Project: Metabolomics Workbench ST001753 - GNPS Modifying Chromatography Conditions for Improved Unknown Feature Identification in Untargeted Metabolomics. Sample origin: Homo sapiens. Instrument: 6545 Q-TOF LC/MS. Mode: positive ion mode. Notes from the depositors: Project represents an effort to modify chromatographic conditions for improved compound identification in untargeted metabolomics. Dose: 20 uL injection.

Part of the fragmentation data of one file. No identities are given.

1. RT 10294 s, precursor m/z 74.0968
42.0339|12;46.0656|17;46.2670|6;49.9880|100;50.3632|7;55.9346|23;57.0429|18;57.0693|13

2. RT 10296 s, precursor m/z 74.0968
46.0657|100;49.9880|48;56.9345|70;56.9553|5;57.9541|16;74.0961|63

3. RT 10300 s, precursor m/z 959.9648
959.9611|100;960.0853|1

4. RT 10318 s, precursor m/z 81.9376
40.0190|58;49.9868|100;62.9717|14

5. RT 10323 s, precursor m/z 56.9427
55.9347|100;56.0501|5;56.9421|31;56.9657|10;56.9906|1

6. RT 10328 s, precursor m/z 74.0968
41.7275|7;46.0648|34;49.9884|100;50.0773|7;56.9349|67;74.0956|18

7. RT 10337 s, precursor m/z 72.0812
44.0503|100;44.1206|5;55.9356|19;72.0808|13

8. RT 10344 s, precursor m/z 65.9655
51.9407|14;65.9656|100

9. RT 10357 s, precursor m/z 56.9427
55.9350|100;56.9424|32;56.9649|12

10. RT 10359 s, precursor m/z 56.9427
55.9346|100;56.0493|1;56.9425|19;56.9647|15;57.0447|1

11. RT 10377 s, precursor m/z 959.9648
163.3437|3;959.9664|100

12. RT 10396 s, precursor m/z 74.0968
40.9880|45;46.0648|18;49.9872|100;56.9352|46;57.0459|29;74.0956|41

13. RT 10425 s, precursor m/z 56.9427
41.0258|5;56.9429|100

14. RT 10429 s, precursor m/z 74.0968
49.9879|100;50.0159|5;56.9352|61;74.0957|8

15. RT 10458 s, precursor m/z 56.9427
54.9373|5;56.9421|100

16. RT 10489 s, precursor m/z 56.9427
55.9347|100;56.9425|27;56.9653|11

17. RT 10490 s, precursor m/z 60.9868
43.9834|13;44.0135|100;44.0492|6;49.9880|4

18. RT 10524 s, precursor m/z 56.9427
55.9349|100;56.0483|1;56.9426|49;56.9653|14

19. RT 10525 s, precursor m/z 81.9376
46.7057|16;67.0403|54;68.4520|100

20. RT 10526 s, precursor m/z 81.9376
41.0399|82;53.9395|78;79.9430|100

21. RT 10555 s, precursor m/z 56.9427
41.0381|10;56.9429|100

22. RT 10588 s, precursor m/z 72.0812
40.0150|4;42.0330|30;44.0497|100;54.9344|6;55.9343|94;55.9571|5;56.0486|19;57.0586|26;70.0659|15;72.0815|59

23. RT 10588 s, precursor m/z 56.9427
41.0397|9;56.9419|100

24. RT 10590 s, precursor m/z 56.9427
55.9346|100;56.0093|1;56.0491|4;56.3090|1;56.9424|36;56.9656|19;57.0429|3

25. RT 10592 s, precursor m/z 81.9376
40.9873|77;41.0378|100;55.9340|33

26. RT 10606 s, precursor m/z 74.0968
40.9874|26;46.0286|19;46.0661|100;49.9879|36;56.9344|14;57.9335|9;74.0969|66

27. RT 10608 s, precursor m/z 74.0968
43.0000|30;43.0169|6;46.0655|18;49.9878|99;57.9520|9;59.0365|29;74.0981|100

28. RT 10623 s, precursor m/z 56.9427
42.0346|6;56.9418|100

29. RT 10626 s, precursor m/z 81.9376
49.9884|76;53.0389|88;54.0348|87;55.9339|48;67.9529|100;78.0413|33

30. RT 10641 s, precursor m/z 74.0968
44.5003|14;46.0650|100;46.5093|96;46.5353|7;56.9382|47

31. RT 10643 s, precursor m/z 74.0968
40.0170|10;41.0270|33;44.0483|18;46.0294|13;46.0648|38;46.5080|29;49.9877|100;50.2253|6;56.9340|37;74.0953|25

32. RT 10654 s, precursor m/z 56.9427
41.0256|12;42.0330|6;56.9425|100

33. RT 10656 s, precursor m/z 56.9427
55.9348|100;55.9627|1;56.0500|4;56.9418|24;56.9644|11

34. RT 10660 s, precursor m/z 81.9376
41.1403|40;49.1793|100

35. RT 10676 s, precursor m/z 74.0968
46.0284|26;46.0665|30;49.9880|100;56.9336|63;57.0452|38;74.0934|14

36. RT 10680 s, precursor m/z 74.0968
40.9874|26;42.0349|24;46.0650|28;46.5095|53;49.9878|100;50.1167|6;50.2296|6;57.0458|21;60.5117|20;74.0964|37

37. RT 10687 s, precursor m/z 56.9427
41.0379|7;56.9416|100

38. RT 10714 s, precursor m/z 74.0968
46.0659|23;49.9877|100;74.0944|10

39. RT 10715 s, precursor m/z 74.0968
46.0641|33;49.9877|100;50.0084|6;56.0481|19;74.0954|66

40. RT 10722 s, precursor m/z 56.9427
42.0336|11;56.9426|100

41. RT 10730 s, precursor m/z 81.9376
41.0397|100;52.0263|30;54.0412|30;55.0543|79;78.0206|47

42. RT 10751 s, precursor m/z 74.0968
46.0656|48;49.9879|100;56.9344|75;74.0973|70

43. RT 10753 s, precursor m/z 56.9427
42.0332|5;54.9370|6;56.9422|100

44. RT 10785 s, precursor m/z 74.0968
46.0658|100;49.9877|81;56.9370|6;58.0291|23;74.0962|34

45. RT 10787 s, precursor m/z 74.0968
41.0257|100;43.0170|62;44.0494|39;46.0659|71;49.9864|33;50.0225|14;57.9347|51;61.5998|17

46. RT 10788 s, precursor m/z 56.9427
55.9349|100;56.9424|42;56.9652|18;57.0439|2

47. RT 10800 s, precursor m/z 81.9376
49.9865|100;55.0179|97;55.0546|93
